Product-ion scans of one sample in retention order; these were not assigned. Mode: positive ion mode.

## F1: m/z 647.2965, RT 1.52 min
|Product m/z|I|
|:-:|:-:|
|277.1767|10|
|278.2379|15|
|374.8091|6|
|438.6757|9|
|451.1254|36|
|498.9424|16|
|568.8049|6|
|602.9545|15|
|625.2877|8|
|647.2979|999|

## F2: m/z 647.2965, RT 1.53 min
|Product m/z|I|
|:-:|:-:|
|100.9763|145|
|100.9970|38|
|306.0599|36|
|332.1171|52|
|432.1750|51|
|447.1949|77|
|601.3000|60|
|626.4946|46|
|630.2919|51|
|647.2961|999|

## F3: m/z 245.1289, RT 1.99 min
|Product m/z|I|
|:-:|:-:|
|120.0810|134|
|172.1057|64|
|217.1320|71|
|220.0674|9|
|245.1302|999|

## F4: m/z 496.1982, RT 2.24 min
|Product m/z|I|
|:-:|:-:|
|106.0717|9|
|124.1140|12|
|145.8251|18|
|253.0984|143|
|478.1814|74|
|493.7832|10|
|496.1975|999|

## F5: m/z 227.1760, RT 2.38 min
|Product m/z|I|
|:-:|:-:|
|127.0783|44|
|149.0598|148|
|149.1126|19|
|154.1601|245|
|182.1356|139|
|182.1552|425|
|199.1507|28|
|199.1755|110|
|227.1774|999|

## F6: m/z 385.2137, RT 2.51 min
|Product m/z|I|
|:-:|:-:|
|202.0851|182|
|215.0679|130|
|219.0732|138|
|219.1085|129|
|220.0894|316|
|243.1165|142|
|247.0988|124|
|257.1215|158|
|307.0996|200|
|385.2156|999|

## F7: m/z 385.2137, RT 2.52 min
|Product m/z|I|
|:-:|:-:|
|107.0843|334|
|121.0985|368|
|158.0927|487|
|158.1079|223|
|171.0147|331|
|173.0560|413|
|189.0693|999|
|199.1270|810|
|218.1148|260|
|257.1316|223|

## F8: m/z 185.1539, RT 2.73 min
|Product m/z|I|
|:-:|:-:|
|113.0904|276|
|167.1483|117|
|167.1689|35|
|167.1912|27|
|185.1551|999|

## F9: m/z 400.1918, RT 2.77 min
|Product m/z|I|
|:-:|:-:|
|114.0923|121|
|220.1102|20|
|221.9504|13|
|264.1035|43|
|266.1143|51|
|300.1039|19|
|316.1332|22|
|342.1522|27|
|343.1576|45|
|400.1919|999|

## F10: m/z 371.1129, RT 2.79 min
|Product m/z|I|
|:-:|:-:|
|143.0819|408|
|161.1139|339|
|185.1089|549|
|253.0549|462|
|307.0591|487|
|307.0980|999|
|308.0983|570|
|311.0849|348|
|353.0996|580|
|353.1831|292|

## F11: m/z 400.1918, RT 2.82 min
|Product m/z|I|
|:-:|:-:|
|114.0907|125|
|114.1094|33|
|397.7658|16|
|400.1920|999|

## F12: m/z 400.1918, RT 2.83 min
|Product m/z|I|
|:-:|:-:|
|114.0922|188|
|147.1740|68|
|230.8613|14|
|237.0671|58|
|287.0920|56|
|287.1184|25|
|342.1492|120|
|342.1851|21|
|397.9664|17|
|400.1925|999|

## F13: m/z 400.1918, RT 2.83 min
|Product m/z|I|
|:-:|:-:|
|169.0894|322|
|180.0969|381|
|206.1060|178|
|251.0924|219|
|266.1163|668|
|288.1045|255|
|303.1277|194|
|328.1351|493|
|341.1066|270|
|342.1480|999|

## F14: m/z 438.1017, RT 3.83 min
|Product m/z|I|
|:-:|:-:|
|100.0386|98|
|264.1033|45|
|294.0839|101|
|320.0924|982|
|321.0891|211|
|339.0658|68|
|393.0965|107|
|438.1029|999|

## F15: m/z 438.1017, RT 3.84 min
|Product m/z|I|
|:-:|:-:|
|277.0808|164|
|291.0578|117|
|304.0932|104|
|305.0649|186|
|306.0796|135|
|307.0984|120|
|314.0804|155|
|320.0931|999|
|332.0795|123|
|420.2484|124|

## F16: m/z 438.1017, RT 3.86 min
|Product m/z|I|
|:-:|:-:|
|122.0264|126|
|235.0771|107|
|263.0863|152|
|277.0804|110|
|305.0958|183|
|313.1081|197|
|320.0912|999|
|322.1018|155|
|331.0986|123|
|374.0987|138|

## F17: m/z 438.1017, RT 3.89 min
|Product m/z|I|
|:-:|:-:|
|209.0817|115|
|288.1432|79|
|305.0825|128|
|320.0924|999|
|336.0374|71|
|348.1010|97|
|392.0956|98|
|394.1082|73|
|409.0526|122|
|438.1023|556|

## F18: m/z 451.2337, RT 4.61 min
|Product m/z|I|
|:-:|:-:|
|143.1076|74|
|149.0227|317|
|231.1021|102|
|249.1100|163|
|249.2861|84|
|291.1247|999|
|291.1653|74|
|309.1324|72|
|391.2092|145|
|451.2282|230|

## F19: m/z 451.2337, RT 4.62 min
|Product m/z|I|
|:-:|:-:|
|149.0233|999|
|150.0303|77|
|191.0366|83|
|192.0348|80|
|231.0989|356|
|232.1017|199|
|249.1093|119|
|250.1218|50|
|291.1220|415|

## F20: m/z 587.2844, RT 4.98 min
|Product m/z|I|
|:-:|:-:|
|279.1534|153|
|436.4066|16|
|437.2502|44|
|542.2910|16|
|583.3450|60|
|587.2835|999|

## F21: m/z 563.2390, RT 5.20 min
|Product m/z|I|
|:-:|:-:|
|111.0725|16|
|180.9943|25|
|195.0847|65|
|209.1144|137|
|235.2250|25|
|545.2725|42|
|559.7013|44|
|560.1254|28|
|563.2392|999|

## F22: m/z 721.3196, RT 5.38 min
|Product m/z|I|
|:-:|:-:|
|141.0152|203|
|227.9836|31|
|501.0043|62|
|517.3197|80|
|561.1495|130|
|596.9713|37|
|721.3146|999|

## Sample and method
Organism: Salinispora fenicalii
Acquired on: 6520 Quadrupole Time-of-Flight LC/MS
Study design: Twenty-one Salinispora strains were grown in A1 medium in triplicate and extracted with ethyl acetate after 7 and 12 days of culture. The study profiles chemical diversity (chemotyping) across species and strains, with medium blanks as controls.
Preparation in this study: Cultures grown in A1 medium, extracted with ethyl acetate at day 7 and 12; LC-MS on an Agilent 6520 Q-TOF, positive ionization.
Strain: CNT_569
Extract: ethyl acetate
Setting: isolation site: Fiji
Time: day 7
Medium: A1 medium
Data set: Salinispora chemotyping project
Keywords: salinispora
Accession: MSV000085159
